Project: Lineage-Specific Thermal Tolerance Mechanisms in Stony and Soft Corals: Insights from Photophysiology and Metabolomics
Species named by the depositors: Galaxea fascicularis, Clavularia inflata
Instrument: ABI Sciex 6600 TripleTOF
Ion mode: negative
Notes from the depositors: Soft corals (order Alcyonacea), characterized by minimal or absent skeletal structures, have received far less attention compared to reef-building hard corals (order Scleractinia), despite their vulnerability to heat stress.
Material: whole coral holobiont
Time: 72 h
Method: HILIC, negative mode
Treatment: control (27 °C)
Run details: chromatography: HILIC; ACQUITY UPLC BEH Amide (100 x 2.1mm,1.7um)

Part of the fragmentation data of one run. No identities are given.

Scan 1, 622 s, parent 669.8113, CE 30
490.8874; 100
651.7956; 69

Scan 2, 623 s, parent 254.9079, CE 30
236.8946; 100

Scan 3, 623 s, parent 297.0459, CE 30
59.0151; 100
61.9876; 57

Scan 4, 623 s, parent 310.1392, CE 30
61.9871; 100

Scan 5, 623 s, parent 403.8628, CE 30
318.8878; 100
302.9117; 97
61.9874; 44
61.9976; 29

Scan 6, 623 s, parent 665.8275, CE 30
629.8615; 100
629.7972; 78
562.8159; 53
603.7572; 33
546.8100; 21
629.7610; 11

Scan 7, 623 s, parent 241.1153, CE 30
241.2162; 100

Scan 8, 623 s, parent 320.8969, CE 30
254.9021; 100

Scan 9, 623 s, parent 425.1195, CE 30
388.8885; 100
388.9601; 100
274.8857; 60
61.9870; 29

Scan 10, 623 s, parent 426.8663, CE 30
61.9896; 100
59.0140; 98

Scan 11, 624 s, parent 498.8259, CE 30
418.8080; 100
462.8042; 42
248.9976; 31
248.9655; 15

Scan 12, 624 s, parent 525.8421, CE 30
422.8538; 100
489.7952; 30
489.9148; 6

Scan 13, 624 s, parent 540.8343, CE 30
522.7921; 100
522.8176; 83
464.9199; 31
504.7953; 16
61.9859; 6

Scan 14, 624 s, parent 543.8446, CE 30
465.8599; 100
422.8859; 76

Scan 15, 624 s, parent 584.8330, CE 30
135.9476; 100
548.8282; 50

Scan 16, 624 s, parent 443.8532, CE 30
340.8701; 100
425.8471; 61
407.9202; 28
61.9906; 22
318.8871; 20
257.9383; 20
146.9647; 18
282.9546; 16
389.8934; 14
362.8971; 13
358.8757; 13
282.8995; 13
119.9468; 12
425.8772; 12
363.8374; 10
258.9174; 9
360.1462; 8
283.9707; 8
274.8782; 7
59.0118; 5
340.8448; 5
340.9200; 5

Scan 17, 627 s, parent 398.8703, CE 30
362.8533; 100
318.8835; 26
314.8712; 23
380.8260; 20
59.0138; 18
296.8640; 18
318.8576; 15
282.9562; 12
61.9879; 11
380.8601; 10
336.8813; 8
340.8672; 6
254.9085; 5
274.8917; 5
320.8626; 5
279.9046; 4
43.0007; 4
345.0747; 3
336.9225; 3

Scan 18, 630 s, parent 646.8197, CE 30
525.8386; 100
610.7888; 79
525.8131; 46
500.8276; 45
543.8478; 39
629.0659; 34
610.7667; 33
610.8519; 33
146.9606; 33
543.8019; 31
507.8481; 30
447.8738; 28
592.8439; 16
350.1279; 13

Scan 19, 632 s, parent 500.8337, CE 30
464.8659; 100
464.8414; 78
482.8309; 74
400.8603; 67
119.9455; 47
482.7910; 38
438.8244; 33
420.8238; 33
352.8601; 30
204.9225; 27
404.8588; 26
397.8474; 26
146.9593; 21
482.8477; 21
464.8036; 21
446.9055; 20
444.8432; 20
424.8529; 20
406.8307; 19
406.8505; 19
61.9858; 19
422.8380; 18

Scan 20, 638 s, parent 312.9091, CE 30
258.9223; 100
276.8745; 55
228.2189; 29
225.7464; 26
61.9884; 24
226.1393; 19
226.9487; 13
221.2684; 13
91.0190; 12
229.0688; 10
223.9824; 10
74.9891; 9
224.7912; 6
224.1857; 6
222.1732; 6
222.1386; 3

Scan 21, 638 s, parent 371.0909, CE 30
59.0141; 100
218.0443; 72
223.0301; 36
246.0427; 35
61.9882; 29
248.9747; 19
149.0103; 10
246.0290; 8
205.1152; 8
146.0256; 5
265.1469; 4

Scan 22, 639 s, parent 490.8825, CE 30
60.9932; 100
405.9084; 46
387.9077; 42
59.0147; 28
302.9361; 28
320.8641; 25
387.8678; 22
386.9363; 19
369.9201; 18
146.9641; 17
304.9239; 16
454.9780; 15
387.8443; 13
235.0910; 10
472.8508; 10
398.8248; 9
61.9887; 9
146.9758; 8
387.8873; 8
265.1414; 7
235.1071; 7

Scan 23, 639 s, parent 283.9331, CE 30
61.9893; 100
198.9531; 72
45.9948; 25
198.9685; 17
42.9989; 13

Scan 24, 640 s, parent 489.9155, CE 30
386.9270; 100
342.8973; 32
61.9886; 30
404.9575; 20
59.0139; 11
146.9669; 9
404.9307; 5
146.9576; 3

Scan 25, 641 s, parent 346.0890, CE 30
61.9887; 100
260.9317; 69
260.9163; 66
162.0247; 34
327.9313; 29
283.9455; 27
262.9168; 26
211.0002; 23
43.0021; 17
112.0403; 17
59.0156; 16
146.9702; 6
117.9264; 6
65.9963; 4

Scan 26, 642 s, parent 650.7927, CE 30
547.8321; 100
632.8161; 39
614.7849; 38
614.8449; 38
487.8235; 34
529.8349; 34
462.8571; 28
632.7631; 26
531.8291; 24
632.8920; 19
146.9653; 19
569.8002; 12
408.9064; 10
614.8246; 9
632.7861; 6
350.1264; 5
344.8893; 5

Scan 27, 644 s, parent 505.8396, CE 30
402.8573; 100
487.8343; 80
469.8284; 77
420.8566; 68
425.8239; 61
358.8672; 51
335.9062; 38
444.8245; 31
406.8270; 30
402.8199; 30
146.9640; 28
487.8018; 26
116.9285; 25
424.8267; 21
469.8901; 19
142.9236; 18
386.9341; 18
384.8336; 18
61.9903; 15
254.9077; 14
327.8002; 11
298.8862; 10

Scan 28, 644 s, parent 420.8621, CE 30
304.8034; 100
304.8255; 78
116.9282; 58
402.8250; 26
384.8305; 25
317.8890; 23
61.9886; 10

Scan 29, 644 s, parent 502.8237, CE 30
146.9659; 100
422.8609; 70
466.8236; 55
484.8166; 50
466.8822; 49
399.8212; 34
121.9388; 19
231.9459; 17

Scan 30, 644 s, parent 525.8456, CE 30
422.8633; 100
489.8254; 56
507.8847; 23
489.8957; 13
445.8850; 13
445.9057; 4
440.8706; 4

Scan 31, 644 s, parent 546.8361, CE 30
528.8345; 100
146.9721; 63
146.9611; 26
61.9879; 6

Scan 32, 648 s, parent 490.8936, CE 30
387.8955; 100
60.9939; 52
387.9316; 50
302.9211; 44
320.8544; 34
59.0141; 22
146.9671; 15
320.8884; 11
231.9459; 10
127.9785; 7
61.9890; 4

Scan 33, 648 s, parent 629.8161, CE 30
526.8310; 100
425.8412; 36
593.8856; 34
146.9625; 32
544.8504; 24
526.8871; 24
526.8090; 16
593.8018; 8

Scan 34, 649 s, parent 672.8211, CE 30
569.8473; 100
551.8414; 61
654.8312; 52
466.8614; 40
636.8931; 30
265.1414; 25
502.8191; 19
484.8065; 19
507.8366; 18
146.9683; 15
466.8472; 15
466.8814; 9
654.7523; 9
551.8852; 8
146.9616; 6
231.9420; 5

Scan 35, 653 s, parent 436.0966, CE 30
346.0890; 100
319.0775; 84
146.9680; 35
266.1486; 23
363.8765; 21
363.9100; 16
343.9013; 16
317.8946; 15
196.0346; 15
319.8956; 12
61.9877; 8
258.9311; 7
233.0483; 7
319.0997; 6
44.9987; 4
42.9994; 4

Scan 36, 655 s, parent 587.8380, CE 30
466.8730; 100
569.8407; 55
146.9656; 35
466.8485; 31
422.8640; 27
551.8126; 24
507.8269; 20
551.8359; 16
467.8597; 13
440.7990; 13
231.9396; 12
484.7879; 10
551.8522; 10
508.8377; 7
61.9917; 7
484.8031; 6
316.8819; 5

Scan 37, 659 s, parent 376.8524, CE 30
340.8703; 100
248.9767; 39
274.8823; 35
258.9189; 29
146.9658; 27
59.0145; 23
116.9270; 23
61.9881; 19
265.1521; 19
142.9241; 18
314.8553; 18
220.1475; 13
358.8345; 12
320.8748; 12
257.9202; 10
293.1811; 10
60.9938; 9
292.8922; 9
250.9767; 8
313.1346; 7
358.8571; 5
340.8998; 5

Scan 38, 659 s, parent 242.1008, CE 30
61.9893; 100
225.1509; 56
59.0128; 46
41.9985; 40
137.0974; 40
226.0281; 37
126.0587; 35
223.9474; 28
162.0329; 24
85.0252; 17
42.0090; 16
83.0491; 16
156.9952; 16
96.9611; 12
84.0414; 11

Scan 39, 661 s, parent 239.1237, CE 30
223.0306; 100
74.9913; 20
176.8965; 8
116.9266; 8
207.0438; 6
149.0051; 6
142.9248; 5
206.9877; 5
91.0207; 4
194.9020; 4

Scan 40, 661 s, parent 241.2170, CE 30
225.0250; 100
241.2151; 48
116.9282; 35
41.9995; 14
59.0172; 14
152.0656; 9
61.9879; 9
96.9625; 7
74.9897; 3

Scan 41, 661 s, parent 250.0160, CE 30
235.1292; 100
179.0558; 84
218.1209; 72
61.9878; 53

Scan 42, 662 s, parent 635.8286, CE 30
599.8330; 100
554.8447; 96
263.9113; 88
146.9637; 49
617.8344; 34

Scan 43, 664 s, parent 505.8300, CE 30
402.8490; 100
424.8352; 76
327.7995; 73
384.8387; 58
116.9273; 46
384.8530; 44
406.8205; 33
146.9636; 23
442.8001; 20
487.8395; 20
142.9341; 19
358.8497; 18
194.9014; 18
487.8293; 14

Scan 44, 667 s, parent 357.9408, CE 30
61.9885; 100
258.9204; 39

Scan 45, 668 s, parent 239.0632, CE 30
223.0260; 100
149.0104; 13
194.9057; 13
142.9270; 13
116.9266; 11
74.9917; 11
207.0479; 10
91.0206; 10
176.8907; 6
59.0168; 5
71.0126; 5
41.9988; 4
182.0567; 4
207.0353; 3

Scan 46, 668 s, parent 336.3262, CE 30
274.8794; 100
61.9881; 79
127.0554; 68
42.0053; 26
41.9994; 13

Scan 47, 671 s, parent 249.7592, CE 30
105.9932; 100
92.6977; 47
61.9887; 38

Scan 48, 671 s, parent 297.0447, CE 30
297.0407; 100
281.0244; 97
264.9858; 27
129.0540; 19
61.9909; 13

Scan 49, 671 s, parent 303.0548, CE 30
61.9879; 100
116.9296; 43
121.0286; 35
125.0247; 27
61.9923; 12
43.0007; 10

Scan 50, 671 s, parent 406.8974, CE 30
59.0142; 100
389.2478; 37
146.9634; 34
61.9876; 29

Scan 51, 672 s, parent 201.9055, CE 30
116.9284; 100
99.9254; 21
61.9885; 8

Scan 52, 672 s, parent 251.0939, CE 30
188.9409; 100
61.9895; 67
122.9778; 34
82.9687; 17
82.9751; 11
136.0139; 7

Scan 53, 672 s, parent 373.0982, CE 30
319.0844; 100
59.0138; 28
112.0388; 26
188.9364; 21
272.0551; 15
246.0471; 15
233.0436; 12
221.0520; 12
291.0510; 11
310.8714; 10
61.9891; 9
255.2292; 9
357.0159; 7
346.0926; 7
221.0389; 7
204.9071; 7
247.0594; 5
202.9105; 4
273.0525; 4
60.9944; 4
219.0249; 3
192.0039; 3

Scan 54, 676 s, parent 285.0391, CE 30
196.9907; 100
204.9140; 82
178.9810; 55
138.9047; 50
61.9848; 33
178.9342; 19
114.9316; 15
83.0506; 13

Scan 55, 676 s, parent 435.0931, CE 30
265.1503; 100
265.1409; 96
146.9636; 64
146.9709; 24
310.8731; 24
318.8824; 12
59.0135; 10
43.0007; 9

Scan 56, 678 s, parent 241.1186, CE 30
225.0232; 100
41.9999; 28
117.9295; 25
99.0456; 23
96.9652; 18
223.0254; 14
222.8556; 14
58.0291; 7
61.9901; 5

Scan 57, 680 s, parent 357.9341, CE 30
61.9883; 100
258.9197; 43

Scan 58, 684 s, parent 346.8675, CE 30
248.9781; 100
265.1551; 42
328.9213; 39
116.9266; 25
59.0143; 20
61.9876; 19
129.0875; 12
178.9378; 10
222.9227; 8
257.9462; 4
248.9567; 4
60.9929; 4
222.9405; 4
188.9344; 4

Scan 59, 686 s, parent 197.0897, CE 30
178.9828; 100
136.9354; 26
59.0143; 22
76.9705; 10
119.0189; 8
123.0341; 6
161.8920; 6
180.0146; 5
178.8989; 5
160.9742; 5
120.9380; 4
137.0244; 4
109.0283; 4
122.0229; 3
151.0376; 3
154.9466; 3

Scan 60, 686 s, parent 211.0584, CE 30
124.0151; 100
140.0422; 48
139.0362; 31
125.0262; 28
138.0276; 16
95.0486; 14
169.0161; 12
160.8963; 12
123.0112; 12
96.0542; 11
211.0596; 10
61.9915; 9
164.0304; 8
196.0943; 8
78.0131; 8
174.8931; 8
67.0573; 8
195.1032; 6
115.0420; 5
106.0048; 5
85.0284; 4
41.0036; 4

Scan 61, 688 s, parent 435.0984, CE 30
265.1474; 100
362.8897; 21
146.9660; 17
61.9888; 11
318.8896; 9
350.1163; 8
59.0135; 6
274.8844; 6
350.1357; 4
339.3321; 4

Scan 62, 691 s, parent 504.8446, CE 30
146.9677; 100
116.9247; 21
424.8024; 21
148.9674; 21
383.8450; 16
223.0257; 15
380.8821; 13
61.9864; 11
405.8147; 7
117.9294; 4

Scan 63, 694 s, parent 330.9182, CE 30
258.9201; 100
240.9081; 6
282.0114; 5
298.0538; 4
225.2862; 4
160.9345; 3
61.9887; 3
223.9297; 3
